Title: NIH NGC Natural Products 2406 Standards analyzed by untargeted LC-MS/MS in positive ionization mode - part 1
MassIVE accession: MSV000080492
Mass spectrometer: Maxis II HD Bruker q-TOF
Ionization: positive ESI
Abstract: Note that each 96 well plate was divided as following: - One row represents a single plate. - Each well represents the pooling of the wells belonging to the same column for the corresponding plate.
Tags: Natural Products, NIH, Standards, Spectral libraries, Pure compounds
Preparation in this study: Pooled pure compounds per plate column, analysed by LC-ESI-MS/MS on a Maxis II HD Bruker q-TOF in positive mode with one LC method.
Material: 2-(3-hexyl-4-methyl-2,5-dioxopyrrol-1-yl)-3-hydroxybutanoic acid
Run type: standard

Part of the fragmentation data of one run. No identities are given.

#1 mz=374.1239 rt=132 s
#m/e, Height (%)
77.033, 12
81.067, 7
89.036, 9
107.049, 18
127.040, 20
135.045, 22
136.047, 7
136.076, 13
145.028, 22
151.059, 10
152.074, 22
153.052, 27
160.032, 9
163.039, 100
164.040, 6
178.045, 11
191.073, 8
204.996, 11
212.090, 10
279.054, 6
295.070, 20
355.666, 9

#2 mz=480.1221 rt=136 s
#m/e, Height (%)
152.023, 13
159.028, 14
161.026, 19
170.994, 15
177.006, 23
213.009, 14
230.057, 19
237.027, 65
241.045, 13
255.037, 14
263.059, 14
273.076, 100
274.083, 11
279.042, 54
315.089, 20
321.048, 22
323.087, 14
335.078, 21
363.054, 12
370.426, 13
387.051, 25
480.122, 36

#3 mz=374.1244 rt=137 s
#m/e, Height (%)
89.038, 14
107.049, 8
117.033, 16
135.043, 55
145.029, 28
152.071, 17
153.054, 5
163.038, 100
164.041, 9
195.066, 4
212.093, 8

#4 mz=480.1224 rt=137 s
#m/e, Height (%)
73.031, 7
85.031, 7
123.014, 6
146.996, 11
179.029, 8
230.058, 10
237.027, 37
255.038, 9
261.037, 12
263.054, 7
273.074, 100
279.036, 30
293.065, 12
313.058, 7
321.052, 15
347.042, 6
365.052, 8
381.066, 10
399.093, 10
452.074, 7
475.062, 7
480.125, 38

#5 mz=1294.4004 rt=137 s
#m/e, Height (%)
85.027, 5
127.038, 5
145.050, 11
163.058, 7
273.075, 100
274.077, 14
315.083, 6
325.111, 10
435.128, 4

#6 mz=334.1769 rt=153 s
#m/e, Height (%)
136.058, 4
137.969, 4
146.080, 6
173.072, 5
190.070, 3
216.074, 7
217.085, 22
218.088, 4
288.170, 100
289.171, 10
334.178, 23

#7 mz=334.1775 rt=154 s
#m/e, Height (%)
93.044, 3
95.061, 8
136.049, 10
136.093, 4
144.071, 4
160.086, 7
171.078, 5
172.084, 4
173.072, 5
174.070, 5
189.094, 4
190.073, 5
216.075, 7
217.084, 26
262.165, 4
288.172, 100
289.177, 15
334.175, 22

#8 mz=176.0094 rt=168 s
#m/e, Height (%)
78.975, 4
86.004, 21
86.994, 11
94.974, 3
95.009, 100
95.050, 4
96.005, 12
104.015, 47
109.987, 4
116.004, 13
125.008, 8
146.007, 8

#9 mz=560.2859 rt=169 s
#m/e, Height (%)
72.079, 10
95.083, 5
114.091, 21
152.066, 8
157.049, 5
164.090, 11
218.092, 6
234.164, 8
283.099, 6
285.091, 8
296.038, 5
316.116, 5
326.080, 6
332.127, 7
371.189, 8
377.134, 7
400.220, 6
401.196, 28
404.119, 6
415.095, 5
499.268, 7
560.287, 100

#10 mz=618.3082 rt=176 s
#m/e, Height (%)
123.044, 47
124.049, 5
137.060, 4
149.059, 3
177.090, 12
191.106, 100
192.110, 12
301.142, 15
302.145, 3
318.171, 17
319.173, 6

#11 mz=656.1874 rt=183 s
#m/e, Height (%)
175.040, 6
201.020, 4
219.098, 3
231.031, 43
239.998, 3
241.084, 3
254.021, 6
269.080, 5
299.097, 14
305.057, 15
307.187, 11
317.107, 6
323.065, 7
323.975, 3
339.084, 100
340.085, 29
341.105, 5
539.191, 3

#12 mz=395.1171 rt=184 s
#m/e, Height (%)
145.026, 5
147.040, 4
159.047, 4
160.017, 4
175.039, 42
176.051, 7
188.011, 14
203.032, 21
218.019, 5
231.028, 100
232.035, 10
233.044, 12

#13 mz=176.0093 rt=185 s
#m/e, Height (%)
76.998, 4
77.965, 4
85.983, 5
86.003, 54
86.998, 13
95.010, 100
95.065, 5
95.999, 14
97.987, 6
98.996, 5
103.955, 4
104.014, 89
109.985, 3
116.005, 27
117.001, 6
118.995, 5
125.011, 22
146.008, 7

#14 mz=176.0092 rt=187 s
#m/e, Height (%)
77.988, 5
79.019, 5
86.002, 23
86.992, 10
95.009, 100
95.062, 3
95.111, 3
96.009, 10
104.015, 55
105.011, 10
116.005, 20
125.011, 5
146.007, 5

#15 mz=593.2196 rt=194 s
#m/e, Height (%)
79.055, 5
119.091, 5
129.056, 5
149.127, 5
156.068, 6
187.082, 8
189.054, 4
319.145, 8
321.105, 5
345.109, 9
346.119, 7
347.191, 6
351.258, 5
352.157, 5
369.181, 5
373.234, 6
439.126, 5
448.175, 4
468.159, 6
483.177, 10
511.945, 5
593.220, 100

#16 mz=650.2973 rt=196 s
#m/e, Height (%)
91.051, 12
115.055, 5
121.065, 3
123.079, 6
133.064, 3
135.043, 11
147.080, 39
148.087, 5
165.090, 100
166.095, 16
208.081, 3
255.136, 11

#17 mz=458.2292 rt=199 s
#m/e, Height (%)
103.054, 7
120.081, 27
128.050, 14
129.068, 7
144.080, 5
145.064, 4
146.060, 49
157.064, 4
172.076, 41
173.079, 5
182.062, 4
196.132, 9
200.071, 9
222.149, 74
223.146, 23
248.129, 33
325.189, 4
367.204, 4
395.198, 100
396.200, 17
423.190, 6
441.207, 15

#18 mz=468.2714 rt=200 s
#m/e, Height (%)
86.096, 5
151.110, 4
152.069, 9
164.072, 4
208.134, 100
209.137, 14
220.133, 3
222.150, 33
223.143, 8
234.151, 27
236.166, 5
238.144, 10
252.160, 20
279.168, 3
321.217, 24
322.226, 5
349.220, 3
450.261, 8

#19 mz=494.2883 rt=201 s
#m/e, Height (%)
70.066, 8
72.081, 5
116.072, 27
121.064, 6
152.073, 7
208.135, 72
209.135, 8
210.147, 5
222.148, 29
223.149, 13
234.149, 100
236.165, 32
238.146, 36
252.159, 56
253.162, 9
264.195, 23
279.167, 33
307.202, 9
335.207, 7
351.232, 22
363.193, 10
432.259, 7

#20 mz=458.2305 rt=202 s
#m/e, Height (%)
103.057, 26
105.068, 12
107.056, 16
120.081, 21
146.057, 30
166.078, 12
172.076, 22
185.973, 11
196.134, 33
200.069, 14
201.068, 15
208.131, 26
222.146, 87
223.148, 45
228.071, 12
248.127, 36
292.243, 16
298.178, 12
344.691, 13
381.683, 12
395.198, 100
441.191, 12

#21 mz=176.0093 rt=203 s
#m/e, Height (%)
77.986, 4
86.006, 22
86.996, 5
91.981, 6
95.009, 100
95.988, 3
96.006, 3
97.001, 4
98.027, 3
100.042, 6
104.015, 44
108.011, 4
109.985, 9
118.002, 10
125.011, 7
126.007, 4
146.009, 5

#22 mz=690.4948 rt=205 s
#m/e, Height (%)
123.115, 5
133.102, 6
145.100, 12
149.097, 5
161.133, 5
187.148, 5
203.145, 8
231.136, 8
255.213, 7
259.207, 44
260.211, 11
273.220, 16
283.205, 8
301.217, 47
302.216, 6
319.227, 100
320.231, 15
321.236, 5
337.238, 63
338.240, 12
354.267, 17
355.186, 12

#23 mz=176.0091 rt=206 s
#m/e, Height (%)
74.966, 5
83.887, 3
86.004, 24
86.997, 9
87.994, 10
94.973, 11
95.010, 100
95.919, 5
95.999, 26
98.064, 6
104.014, 82
116.005, 32
125.011, 8
146.007, 12

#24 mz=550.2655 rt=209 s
#m/e, Height (%)
285.074, 7
301.070, 15
302.074, 13
312.102, 13
313.103, 10
315.084, 8
316.094, 49
317.099, 16
323.128, 15
324.134, 5
328.095, 6
329.102, 9
339.123, 9
340.135, 5
343.119, 13
354.146, 16
355.154, 36
385.166, 100
386.170, 17
469.223, 17
515.227, 41
516.230, 7

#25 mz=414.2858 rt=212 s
#m/e, Height (%)
105.068, 9
119.084, 20
121.101, 24
123.079, 18
129.072, 10
133.100, 11
135.118, 11
147.121, 11
159.115, 14
161.133, 20
173.130, 14
175.144, 9
191.142, 17
203.141, 28
221.155, 14
224.132, 10
237.149, 12
259.205, 27
277.217, 37
293.211, 100
294.213, 12
337.231, 17

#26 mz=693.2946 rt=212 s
#m/e, Height (%)
81.069, 8
109.065, 10
137.059, 100
169.103, 9
195.121, 10
199.154, 12
237.125, 9
264.112, 14
313.149, 9
369.172, 15
373.201, 11
375.154, 8
393.172, 11
419.189, 57
420.198, 17
437.189, 29
455.206, 9
461.197, 37
473.210, 10
479.208, 44
480.208, 14
597.288, 12

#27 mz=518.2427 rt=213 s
#m/e, Height (%)
313.106, 7
314.112, 5
317.101, 5
318.111, 11
323.127, 7
327.123, 5
328.129, 5
332.126, 18
333.132, 7
337.144, 11
338.150, 9
341.175, 5
345.133, 7
355.156, 9
359.149, 8
369.170, 20
370.177, 28
371.179, 5
386.173, 5
401.197, 100
402.199, 14
483.238, 19

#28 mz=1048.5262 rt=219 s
#m/e, Height (%)
316.128, 3
326.150, 3
328.130, 3
341.137, 6
342.144, 4
356.162, 22
357.133, 4
357.166, 9
358.140, 9
359.147, 4
372.157, 10
373.162, 5
382.177, 5
387.180, 18
388.182, 4
389.159, 6
399.182, 3
400.186, 4
401.194, 3
431.206, 100
432.210, 20
548.288, 3

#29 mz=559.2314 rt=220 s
#m/e, Height (%)
83.048, 22
302.127, 9
361.067, 6
365.203, 6
379.070, 15
403.113, 11
415.109, 7
428.095, 6
429.075, 7
444.122, 6
446.122, 6
448.103, 6
450.097, 6
478.136, 18
479.150, 7
493.168, 8
496.158, 10
511.179, 9
520.221, 100
520.724, 54
521.232, 23
527.158, 6

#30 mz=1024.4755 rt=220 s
#m/e, Height (%)
298.180, 51
299.184, 13
332.123, 4
370.177, 5
401.196, 21
402.198, 5
461.238, 3
483.231, 6
484.242, 3
507.248, 23
508.249, 5
523.231, 100
524.233, 43
525.238, 8

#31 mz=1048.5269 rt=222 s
#m/e, Height (%)
208.133, 12
234.150, 7
264.197, 12
298.178, 8
341.134, 7
342.147, 13
356.164, 32
357.168, 13
358.142, 17
359.151, 7
365.244, 7
367.154, 8
372.156, 17
373.159, 7
387.178, 24
393.234, 7
431.162, 8
431.206, 100
432.208, 22
523.230, 14
569.234, 45
570.237, 13

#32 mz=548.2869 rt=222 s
#m/e, Height (%)
208.131, 23
222.154, 14
246.087, 14
286.109, 14
313.108, 16
316.133, 17
326.116, 16
327.120, 20
341.133, 33
342.138, 21
343.111, 15
356.159, 39
357.134, 19
357.166, 26
367.157, 26
372.158, 23
387.184, 41
389.153, 14
431.206, 100
432.212, 20
536.260, 76
537.264, 14

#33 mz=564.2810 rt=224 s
#m/e, Height (%)
285.073, 8
298.082, 5
301.068, 11
302.074, 9
312.097, 13
315.085, 8
316.093, 42
317.098, 7
323.123, 9
329.104, 11
339.121, 8
343.117, 12
353.134, 10
354.144, 18
355.153, 42
356.157, 5
370.141, 8
385.164, 100
386.169, 12
469.223, 20
515.225, 42
516.234, 9

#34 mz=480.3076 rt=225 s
#m/e, Height (%)
86.096, 7
166.084, 4
208.132, 50
209.135, 8
222.148, 100
223.152, 13
253.153, 4
321.216, 31
322.219, 5
403.218, 3

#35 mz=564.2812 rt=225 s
#m/e, Height (%)
301.071, 12
302.069, 7
310.116, 7
312.097, 16
316.092, 39
317.100, 14
323.125, 13
324.138, 9
325.133, 7
329.102, 13
339.119, 14
343.118, 14
353.139, 7
354.145, 14
355.151, 47
356.155, 9
370.139, 10
385.163, 100
386.169, 17
469.220, 20
515.226, 57
516.236, 12

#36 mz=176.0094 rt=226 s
#m/e, Height (%)
76.998, 8
86.004, 17
87.994, 3
95.008, 55
95.092, 5
95.995, 5
100.987, 7
103.970, 5
103.991, 4
104.013, 100
116.007, 10
117.001, 8
118.992, 3
125.005, 4
146.006, 8

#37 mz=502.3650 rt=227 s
#m/e, Height (%)
123.117, 4
152.071, 7
166.084, 6
208.132, 100
209.135, 11
236.164, 41
237.167, 5
250.178, 5
502.363, 99

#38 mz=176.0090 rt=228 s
#m/e, Height (%)
84.048, 4
86.002, 18
86.992, 8
95.009, 100
95.983, 4
95.999, 16
104.013, 26
105.012, 4
107.003, 9
107.991, 4
116.005, 17
116.995, 3
117.999, 7
125.008, 8
156.984, 4

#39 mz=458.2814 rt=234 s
#m/e, Height (%)
123.043, 1
123.115, 2
128.041, 2
135.113, 2
137.049, 2
146.058, 2
152.064, 2
198.069, 1
208.132, 3
212.171, 2
313.162, 1
320.226, 2
321.241, 1
410.206, 1
440.896, 1
448.279, 1
454.762, 1
458.279, 100

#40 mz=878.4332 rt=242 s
#m/e, Height (%)
312.096, 3
315.078, 5
330.106, 18
331.113, 5
337.139, 7
338.144, 5
353.134, 5
354.139, 3
357.126, 3
368.158, 18
369.166, 12
370.165, 4
399.179, 100
400.182, 10

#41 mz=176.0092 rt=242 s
#m/e, Height (%)
77.981, 5
86.001, 28
86.994, 14
92.923, 9
95.009, 100
95.999, 15
99.008, 4
104.013, 39
106.009, 6
108.996, 7
109.982, 3
116.009, 19
116.998, 8
125.009, 29
170.988, 3

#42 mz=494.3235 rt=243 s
#m/e, Height (%)
86.097, 25
95.971, 5
110.061, 5
123.116, 10
136.108, 4
146.119, 12
167.086, 6
208.133, 100
209.133, 13
210.136, 4
222.149, 20
229.190, 6
252.155, 5
253.100, 4
255.138, 4
285.213, 4
320.967, 3
321.215, 33
321.697, 4
353.133, 6
453.176, 6
454.180, 3

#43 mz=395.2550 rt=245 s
#m/e, Height (%)
81.069, 5
95.041, 4
96.091, 4
105.073, 3
109.064, 4
139.058, 4
152.067, 9
166.082, 5
196.133, 5
208.131, 100
209.134, 6
222.148, 15
223.151, 3
264.194, 34
275.019, 4

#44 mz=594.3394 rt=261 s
#m/e, Height (%)
196.135, 6
206.153, 6
207.160, 3
210.149, 15
234.149, 68
235.153, 12
236.164, 7
252.159, 100
253.159, 16
262.142, 4
280.155, 31
281.156, 4
298.163, 15

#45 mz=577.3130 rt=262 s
#m/e, Height (%)
110.057, 5
136.071, 6
136.113, 3
137.079, 7
148.109, 3
150.058, 3
150.088, 4
164.069, 8
179.117, 5
192.110, 3
196.134, 7
210.146, 26
211.153, 6
216.138, 3
234.037, 4
234.148, 100
235.149, 10
236.173, 5
252.159, 67
262.128, 5
280.105, 3
280.156, 23

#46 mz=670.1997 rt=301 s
#m/e, Height (%)
116.054, 12
128.143, 7
172.115, 11
205.006, 9
219.022, 8
237.001, 4
281.041, 6
313.126, 4
464.116, 8
465.115, 13
466.109, 100
467.120, 15
468.109, 18

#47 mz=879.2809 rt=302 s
#m/e, Height (%)
116.052, 21
128.143, 4
172.115, 49
173.119, 6
286.037, 3
471.105, 100
472.109, 16
473.102, 22

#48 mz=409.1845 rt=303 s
#m/e, Height (%)
71.991, 5
88.021, 5
116.054, 74
118.039, 6
128.142, 15
134.059, 3
162.037, 5
172.089, 8
172.116, 100
173.119, 8
197.127, 5
204.088, 72
205.089, 5
206.071, 3
382.092, 7

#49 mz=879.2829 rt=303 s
#m/e, Height (%)
116.053, 15
172.115, 46
471.107, 100
472.111, 16
473.105, 30

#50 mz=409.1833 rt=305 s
#m/e, Height (%)
87.009, 4
89.044, 6
96.116, 4
116.051, 47
128.137, 4
130.067, 14
148.018, 8
172.117, 100
173.117, 4
174.149, 3
195.029, 4
204.053, 5
204.086, 68
292.063, 5

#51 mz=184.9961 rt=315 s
#m/e, Height (%)
78.011, 15
85.932, 10
85.945, 10
104.940, 8
123.923, 9
125.996, 12
137.916, 6
138.917, 12
140.932, 13
147.924, 7
148.936, 11
153.960, 100
154.897, 8
154.931, 31
154.966, 6
154.995, 12
156.944, 24
157.928, 11
166.945, 21
169.916, 8
170.956, 6
176.935, 15

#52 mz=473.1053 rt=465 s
#m/e, Height (%)
102.055, 3
116.053, 24
128.143, 4
151.947, 4
172.114, 47
173.108, 3
174.109, 5
200.959, 3
204.088, 2
210.060, 3
226.952, 5
270.246, 4
288.036, 15
338.042, 3
380.313, 4
473.101, 100

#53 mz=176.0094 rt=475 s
#m/e, Height (%)
76.998, 4
86.004, 35
95.008, 100
96.005, 8
104.014, 46
105.014, 7
106.999, 5
116.005, 33
125.011, 17
146.006, 12

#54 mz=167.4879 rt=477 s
#m/e, Height (%)
78.014, 13
79.011, 17
87.001, 18
91.983, 21
96.025, 23
100.002, 100
101.004, 35
101.997, 56
108.017, 46
109.005, 44
110.004, 26
111.002, 42
113.003, 27
120.978, 24
125.991, 17
133.985, 19
134.917, 14
138.017, 26
138.918, 18
138.991, 32
152.932, 20
153.960, 14

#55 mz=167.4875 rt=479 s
#m/e, Height (%)
79.019, 9
85.969, 11
89.008, 8
90.986, 15
91.983, 40
92.993, 15
100.000, 84
101.008, 11
101.997, 62
102.971, 20
102.994, 9
108.017, 83
108.987, 28
109.004, 100
110.008, 62
111.004, 25
117.020, 14
131.008, 13
137.014, 23
138.016, 22
138.990, 15
157.974, 11

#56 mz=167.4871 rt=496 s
#m/e, Height (%)
90.998, 10
92.990, 13
96.027, 15
100.000, 100
101.998, 35
102.989, 39
109.004, 33
111.004, 32
112.012, 14
133.984, 8
162.009, 7

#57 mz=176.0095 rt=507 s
#m/e, Height (%)
77.990, 4
85.951, 5
86.003, 39
86.993, 4
95.009, 100
95.999, 13
104.012, 58
107.000, 5
109.987, 6
116.006, 19
120.001, 3
121.044, 3
125.007, 3
137.001, 4
146.006, 11

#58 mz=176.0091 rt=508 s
#m/e, Height (%)
76.991, 11
77.989, 13
86.003, 42
86.992, 15
95.008, 100
96.000, 27
100.967, 12
104.014, 65
106.012, 13
109.908, 9
110.135, 4
111.111, 8
116.005, 38
118.028, 11
118.991, 8
146.002, 35
146.192, 7
173.945, 7
